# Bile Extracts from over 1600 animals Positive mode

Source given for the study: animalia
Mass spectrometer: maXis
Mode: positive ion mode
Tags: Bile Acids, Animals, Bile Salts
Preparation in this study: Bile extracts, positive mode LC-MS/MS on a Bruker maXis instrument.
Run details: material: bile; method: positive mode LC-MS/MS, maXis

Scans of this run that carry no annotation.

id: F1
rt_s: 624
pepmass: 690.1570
mz_values: [690.159,226.945,239.095,686.440,360.022,184.076,361.036,225.036,687.433,362.020,432.079,358.063,225.059,352.903,618.462,687.619,226.046,137.058,303.056,493.050,687.544,359.024]
intensity_values: [100,28,21,17,15,14,13,11,10,9,8,8,8,8,8,7,7,7,6,6,6,6]

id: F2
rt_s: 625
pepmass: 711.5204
mz_values: [643.529,644.534,645.513,643.415,184.074,226.953,644.415,158.981,308.244,438.202,708.583,437.189,654.569]
intensity_values: [100,42,11,9,8,7,7,6,6,5,5,5,5]

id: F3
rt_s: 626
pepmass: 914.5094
mz_values: [226.952,778.539,146.981,779.538,158.965,719.475,720.478,595.465,596.459,597.451,782.525,780.548,573.490,573.447,135.004,226.904,721.474,780.440,780.482,783.581,465.250,778.396]
intensity_values: [100,65,45,32,29,27,15,15,15,11,10,9,8,8,7,6,6,6,6,5,5,5]

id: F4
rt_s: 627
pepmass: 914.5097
mz_values: [226.952,778.538,146.982,719.462,779.543,595.470,720.467,158.963,780.548,596.473,216.919,778.439,294.948,574.486,721.488,782.547,573.497,780.496,723.459,269.974,720.364,465.217]
intensity_values: [100,53,42,30,30,22,21,16,12,11,10,9,8,8,7,7,7,7,5,5,5,5]

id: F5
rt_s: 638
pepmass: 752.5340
mz_values: [616.563,184.071,617.568,146.981,709.375,618.566,710.389,711.374,569.446,712.376,568.501,709.293,569.502,547.454,542.500,568.451,570.452,693.481,547.493,548.471,617.440,693.439]
intensity_values: [100,69,52,13,12,11,9,9,8,8,6,4,4,3,3,3,3,3,3,3,3,3]

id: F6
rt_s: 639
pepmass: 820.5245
mz_values: [158.965,226.949,616.556,421.228,146.983,422.233,617.574,692.510,569.471,752.522,174.025,618.570,752.464,481.229,639.475,693.432,135.006,570.454,687.648,686.606,184.078,568.500]
intensity_values: [100,68,32,32,31,17,13,11,11,9,8,8,7,7,7,7,6,6,6,6,6,6]

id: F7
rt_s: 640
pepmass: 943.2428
mz_values: [943.239,226.950,237.082,356.074,355.072,299.058,359.029,360.026,808.583,146.977,373.086,239.076,810.590,301.055,357.065,285.005,371.098,158.967,216.928,355.036,809.562,429.090]
intensity_values: [100,18,18,17,15,14,12,10,9,9,9,8,8,7,7,6,6,6,6,6,5,5]

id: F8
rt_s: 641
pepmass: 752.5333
mz_values: [184.073,709.381,616.562,711.381,710.395,617.568,712.382,146.981,569.461,618.582,568.496,693.447,713.379,710.274,709.234,692.504,750.416,618.505,711.233,686.613,185.074,569.401]
intensity_values: [100,98,86,64,40,30,24,14,11,10,8,6,5,5,5,5,5,4,4,3,3,3]

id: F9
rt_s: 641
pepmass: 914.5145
mz_values: [778.544,226.948,146.981,595.471,779.528,719.467,158.965,596.472,780.530,720.464,294.940,642.555,778.398,573.489,465.251,356.061,782.544,299.061,595.418,599.500,357.061,597.506]
intensity_values: [100,61,53,48,40,30,27,21,19,18,16,16,16,14,13,12,12,11,11,10,10,9]

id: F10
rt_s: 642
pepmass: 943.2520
mz_values: [943.248,226.951,158.967,146.981,355.077,810.611,359.026,237.074,299.059,752.540,668.598,808.596,808.563,751.522,809.589,216.924,285.002,270.966,669.606,804.550,239.087,356.070]
intensity_values: [100,42,26,25,17,15,13,12,10,10,9,9,9,8,8,8,7,7,7,7,6,6]

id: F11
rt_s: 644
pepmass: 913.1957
mz_values: [913.196,778.538,355.070,226.952,595.472,299.060,719.458,357.067,356.074,371.100,146.979,301.065,359.031,223.063,779.544,720.476,158.961,373.100,361.027,294.941,360.026,225.047]
intensity_values: [100,15,14,13,9,8,8,8,8,6,6,5,5,5,5,4,4,3,3,3,3,3]

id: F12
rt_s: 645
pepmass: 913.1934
mz_values: [913.195,226.949,778.538,355.066,595.463,299.061,779.532,357.065,158.962,146.983,719.457,356.059,300.065,359.031,225.046,301.059,223.057,373.077,372.099,720.466,371.107,642.579]
intensity_values: [100,13,11,8,7,6,6,6,5,5,4,4,4,3,3,3,3,3,3,2,2,2]
